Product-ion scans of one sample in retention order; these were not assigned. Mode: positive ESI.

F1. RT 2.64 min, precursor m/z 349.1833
349.1833=999
136.0609=111
137.0437=77

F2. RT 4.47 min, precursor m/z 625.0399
622.0292=999
623.0317=182
540.0062=103
477.9900=39
558.0169=37
475.9939=25
393.9724=20
455.9879=18
413.9773=17
415.9727=16

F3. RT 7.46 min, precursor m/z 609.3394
609.3393=999

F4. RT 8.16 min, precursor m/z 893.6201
893.6158=999

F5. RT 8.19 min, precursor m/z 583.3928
583.3934=999
558.0149=40

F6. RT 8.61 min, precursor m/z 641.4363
641.4331=999
638.6091=42
283.2616=40

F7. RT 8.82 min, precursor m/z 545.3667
545.3670=999

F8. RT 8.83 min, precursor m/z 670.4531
670.4547=999
311.2975=47

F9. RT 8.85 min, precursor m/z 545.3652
545.3658=999

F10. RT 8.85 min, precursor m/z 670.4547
670.4554=999
283.2630=37

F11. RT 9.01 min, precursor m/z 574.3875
574.3890=999
573.4263=111

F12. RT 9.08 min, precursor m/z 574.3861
574.3882=999

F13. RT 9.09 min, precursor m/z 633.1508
633.1495=999
357.0715=215
223.0652=128
355.0723=112
225.0450=75
224.0643=74
301.0617=66
285.0066=63
299.0579=58
356.0721=54

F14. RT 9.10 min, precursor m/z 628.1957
355.0710=999
223.0636=599
299.0629=362
356.0737=358
285.0090=340
225.0443=302
357.0708=253
359.0307=218
281.0509=205
371.1006=188

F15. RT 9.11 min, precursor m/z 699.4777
699.4753=999
384.3276=101

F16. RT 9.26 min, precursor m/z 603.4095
603.4086=999
601.4769=19

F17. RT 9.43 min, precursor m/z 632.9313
632.4313=999
632.9321=778
633.4307=352
632.7639=31

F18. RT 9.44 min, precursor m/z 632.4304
632.4294=999
611.4033=28
612.4137=17

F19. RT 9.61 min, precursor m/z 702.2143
355.0709=999
223.0640=455
299.0616=439
359.0306=361
356.0691=315
281.0521=245
285.0106=227
371.1005=206
225.0428=194
429.0904=192

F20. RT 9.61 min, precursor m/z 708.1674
708.1691=999
356.0745=142
357.0677=135
355.0731=69
223.0613=68
361.0225=66
300.0642=53
225.0500=50
358.0670=42
301.0636=41

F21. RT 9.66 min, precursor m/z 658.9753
157.1238=999

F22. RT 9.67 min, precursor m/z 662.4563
662.4554=999
640.4332=94

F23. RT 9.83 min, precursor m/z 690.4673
690.4717=999

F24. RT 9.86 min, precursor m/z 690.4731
690.4708=999
690.9711=738

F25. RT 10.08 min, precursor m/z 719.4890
719.4918=999
157.1259=46

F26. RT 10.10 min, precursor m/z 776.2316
355.0694=999
299.0629=537
223.0627=385
371.1015=360
356.0720=317
359.0302=307
357.0696=231
281.0507=225
285.0103=213
341.0188=173

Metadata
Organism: Mus musculus
Acquired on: impact
Preparation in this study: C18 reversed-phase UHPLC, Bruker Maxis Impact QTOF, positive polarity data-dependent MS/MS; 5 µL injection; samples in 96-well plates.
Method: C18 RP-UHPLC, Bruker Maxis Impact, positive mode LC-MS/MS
